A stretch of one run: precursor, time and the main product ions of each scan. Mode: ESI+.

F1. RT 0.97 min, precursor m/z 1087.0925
152.058 41
166.086 66
565.968 36
677.980 35
789.992 120
842.234 33
922.012 999
923.009 259
924.042 42

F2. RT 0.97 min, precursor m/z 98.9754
98.939 244
98.983 999

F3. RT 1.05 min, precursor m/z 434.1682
137.045 999
138.047 100
269.090 185

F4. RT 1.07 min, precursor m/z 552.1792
136.065 35
137.044 95
152.056 999
153.057 124
209.091 33
269.088 38
284.097 402
285.103 153
299.046 46
422.091 43

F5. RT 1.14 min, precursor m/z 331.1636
120.080 911
121.085 115
136.932 126
137.037 157
148.075 122
149.063 115
166.087 999
167.090 122
185.026 100
247.126 107

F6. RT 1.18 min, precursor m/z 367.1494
146.061 253
160.073 207
168.077 207
170.056 240
229.101 270
230.080 692
231.089 199
247.107 394
248.109 195
367.153 999

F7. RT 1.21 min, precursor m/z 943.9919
250.091 100
301.085 119
307.019 146
349.074 173
381.043 114
507.998 110
587.930 123
684.492 119
708.985 114
943.982 999

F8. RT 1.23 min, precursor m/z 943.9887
175.037 76
265.084 83
291.070 76
353.152 76
596.138 66
654.852 73
689.901 90
703.514 76
717.460 83
943.993 999

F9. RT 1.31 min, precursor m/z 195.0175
98.976 221
116.985 173
135.044 88
148.972 54
176.979 116
177.007 129
178.053 136
178.965 71
179.093 92
195.018 999

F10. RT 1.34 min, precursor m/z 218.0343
98.976 107
134.994 132
153.012 128
158.009 282
158.993 178
173.066 125
174.983 114
178.010 132
195.018 999
201.007 161

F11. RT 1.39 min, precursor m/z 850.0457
158.043 89
206.066 82
492.864 92
560.686 89
637.962 92
675.984 250
718.861 95
807.998 999
809.002 311
850.044 511

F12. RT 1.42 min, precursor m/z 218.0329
84.961 166
98.977 539
116.983 473
134.995 313
157.988 280
158.981 233
177.004 599
187.121 193
195.016 999
213.026 280

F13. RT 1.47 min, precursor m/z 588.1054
136.061 999
137.062 103
162.075 85
314.845 90
348.067 296
428.037 221
502.560 82
524.057 173
543.060 93
551.908 88

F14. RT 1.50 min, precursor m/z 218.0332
98.974 162
116.992 211
121.004 79
134.999 120
158.013 128
171.019 83
174.990 112
177.004 294
195.018 999
200.071 116

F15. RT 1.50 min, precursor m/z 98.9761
98.041 90
98.062 93
98.977 999
99.003 106
99.066 86

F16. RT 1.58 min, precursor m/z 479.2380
88.039 52
129.101 212
134.045 94
199.077 51
203.106 47
215.104 57
249.074 51
252.073 67
473.235 59
479.238 999

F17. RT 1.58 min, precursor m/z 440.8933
129.101 313
152.057 196
180.077 134
187.112 150
189.087 163
332.723 134
368.248 146
435.211 280
439.106 134
440.899 999

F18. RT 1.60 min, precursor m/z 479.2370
129.100 153
134.044 60
144.063 35
239.155 56
252.071 40
435.224 38
464.083 51
473.230 35
473.566 54
479.237 999

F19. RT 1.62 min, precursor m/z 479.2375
88.038 44
102.056 38
129.102 152
134.047 42
169.093 40
232.148 41
465.248 46
469.267 43
473.236 63
479.234 999

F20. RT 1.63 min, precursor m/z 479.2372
88.030 55
134.048 86
200.988 113
252.076 113
276.077 60
282.045 76
399.662 56
417.174 69
477.182 108
479.240 999

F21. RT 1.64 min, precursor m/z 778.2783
127.060 146
141.069 129
148.060 141
241.080 169
244.096 152
259.094 537
300.126 132
387.151 132
631.225 161
778.280 999

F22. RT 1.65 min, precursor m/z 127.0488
102.967 63
109.041 66
110.022 79
124.011 126
127.050 999

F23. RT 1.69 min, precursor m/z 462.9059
88.040 67
102.057 116
134.045 179
155.086 73
242.099 796
243.105 91
252.075 204
411.259 63
456.895 65
462.906 999

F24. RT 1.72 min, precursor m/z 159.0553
76.035 261
98.974 999
99.080 261
116.982 261
131.088 250
134.994 977
140.000 228
140.962 250
143.032 195
153.009 348

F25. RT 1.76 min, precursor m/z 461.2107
102.053 112
180.086 107
194.100 51
220.117 45
242.060 49
242.099 999
243.099 95
313.142 109
314.154 56
458.748 72

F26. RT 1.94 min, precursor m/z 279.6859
86.100 403
110.071 999
116.067 767
138.089 395
149.075 968
166.086 643
195.017 790
206.150 720
253.151 449
261.115 589

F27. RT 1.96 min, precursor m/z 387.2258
86.098 809
102.049 214
129.102 628
148.061 999
181.103 190
185.125 314
328.197 219
378.213 257
385.238 476
385.721 576

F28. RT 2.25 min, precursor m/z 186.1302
121.009 128
143.149 124
145.103 136
162.008 128
163.115 999
181.008 136
181.122 233
182.128 128
183.130 136
186.130 165

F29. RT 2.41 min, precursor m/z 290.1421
139.022 133
154.130 118
156.096 114
158.084 148
159.068 114
171.016 501
172.020 213
183.009 122
239.117 258
290.141 999

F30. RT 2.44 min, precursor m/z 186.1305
93.037 181
107.052 225
121.033 324
127.095 149
135.002 123
145.104 169
163.115 999
164.027 149
181.125 716
186.131 818

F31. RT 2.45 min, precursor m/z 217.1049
115.997 106
120.028 90
169.027 128
173.980 102
176.022 112
177.025 102
195.022 93
198.143 135
200.090 96
217.105 999

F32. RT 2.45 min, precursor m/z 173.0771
120.021 112
121.033 108
149.997 100
150.970 124
151.011 100
168.018 83
173.078 999

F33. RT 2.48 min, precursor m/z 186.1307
95.019 142
103.022 110
121.032 163
127.091 112
128.093 119
145.101 177
163.114 999
181.124 430
182.143 114
186.131 604

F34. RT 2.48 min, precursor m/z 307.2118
153.003 202
155.017 178
171.011 487
173.016 129
200.096 122
223.117 188
281.159 171
305.073 153
305.095 132
307.215 999

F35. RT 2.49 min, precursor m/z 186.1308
93.036 77
116.987 87
121.031 155
127.092 136
145.104 126
153.010 71
161.097 74
163.115 999
181.126 421
186.133 437

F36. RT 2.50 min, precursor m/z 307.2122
121.013 219
126.052 228
137.005 205
153.004 333
155.017 324
171.015 310
223.118 547
239.111 447
305.196 338
307.213 999

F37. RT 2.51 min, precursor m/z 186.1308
75.025 186
93.036 146
127.094 154
161.095 125
162.101 184
163.113 999
164.121 154
180.112 116
181.125 572
186.132 410

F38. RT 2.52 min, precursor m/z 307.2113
85.065 122
121.012 222
137.010 378
155.018 280
171.017 521
172.011 171
236.011 122
291.197 131
305.188 158
307.215 999

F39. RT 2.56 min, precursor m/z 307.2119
81.073 91
143.091 91
154.011 104
155.018 131
159.125 124
171.011 575
223.117 438
289.199 186
305.159 131
307.212 999

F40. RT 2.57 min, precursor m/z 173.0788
83.042 66
111.986 66
113.069 69
113.093 110
129.073 94
131.929 110
132.960 78
150.015 132
150.966 166
173.077 999

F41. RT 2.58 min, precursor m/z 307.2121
137.007 261
153.003 193
155.018 121
171.011 352
173.008 109
179.048 87
223.119 335
285.071 181
289.209 99
307.212 999

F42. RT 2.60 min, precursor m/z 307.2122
95.087 92
121.014 102
137.011 117
153.001 85
171.015 563
179.114 88
204.892 68
223.117 200
238.084 75
307.212 999

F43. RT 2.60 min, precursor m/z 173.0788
97.099 211
113.963 71
126.104 68
148.942 74
149.941 172
150.015 68
167.957 146
173.079 999

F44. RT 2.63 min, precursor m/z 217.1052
95.016 139
131.094 211
151.934 103
155.040 188
170.985 116
174.991 148
176.020 134
192.963 99
194.931 81
217.102 999

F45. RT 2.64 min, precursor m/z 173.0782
130.996 98
133.927 111
137.953 115
138.045 94
149.005 168
150.012 98
154.045 123
155.967 106
171.064 98
173.077 999

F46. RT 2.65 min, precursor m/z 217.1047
96.013 56
133.928 113
154.936 51
172.956 51
186.091 56
193.004 103
195.021 82
199.110 66
199.170 95
217.103 999

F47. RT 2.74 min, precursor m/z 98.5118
87.005 999
90.944 235
95.014 272
96.008 787

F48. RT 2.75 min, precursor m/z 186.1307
93.037 64
99.062 30
121.033 80
121.068 80
127.090 87
145.107 115
163.114 999
164.118 69
181.125 669
186.130 555

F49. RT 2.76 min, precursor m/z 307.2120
137.010 104
153.004 118
154.007 63
155.019 94
171.015 447
223.116 125
224.119 71
239.111 152
285.077 85
307.212 999

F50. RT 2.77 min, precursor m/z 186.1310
75.026 111
79.021 50
121.033 41
127.092 52
145.101 211
163.116 999
164.118 70
181.000 46
181.125 494
186.130 422

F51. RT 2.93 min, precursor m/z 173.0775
112.993 75
116.069 58
131.930 123
137.955 62
149.940 198
149.998 107
150.019 81
168.979 88
169.015 84
173.078 999

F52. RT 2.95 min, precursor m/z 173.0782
111.114 58
130.991 83
132.956 51
149.938 160
150.017 56
153.065 68
155.977 73
158.084 62
167.949 79
173.079 999

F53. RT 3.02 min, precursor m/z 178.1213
119.046 68
129.067 84
172.950 90
178.121 999

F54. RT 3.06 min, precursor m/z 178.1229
119.049 143
119.970 73
137.014 91
150.016 101
153.003 101
159.004 91
178.124 999

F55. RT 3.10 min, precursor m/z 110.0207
87.004 413
95.013 78
95.990 89
96.010 999
97.007 31
98.013 149
99.013 400
105.015 238
106.015 102
108.018 84

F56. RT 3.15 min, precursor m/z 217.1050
111.986 91
121.003 77
149.011 77
155.974 116
169.949 83
173.984 97
177.960 97
193.961 69
195.036 80
217.105 999

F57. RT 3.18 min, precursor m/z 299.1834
97.106 58
105.067 66
125.134 72
132.017 70
161.128 68
178.072 72
220.200 64
240.224 68
266.277 66
299.181 999

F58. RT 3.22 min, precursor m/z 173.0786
86.098 108
90.903 186
108.983 112
131.929 115
132.930 102
148.979 98
149.989 85
150.898 88
164.027 88
173.078 999

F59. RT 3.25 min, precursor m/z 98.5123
87.005 999
88.022 214
95.971 148
96.010 902

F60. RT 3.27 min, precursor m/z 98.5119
87.004 999
88.009 181
96.008 291
97.011 171

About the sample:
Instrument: maXis
Study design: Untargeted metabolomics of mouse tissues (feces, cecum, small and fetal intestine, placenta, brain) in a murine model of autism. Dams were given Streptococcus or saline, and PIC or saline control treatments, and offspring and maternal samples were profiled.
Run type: pooled QC
Project: CalTech murine model autism study
Keywords: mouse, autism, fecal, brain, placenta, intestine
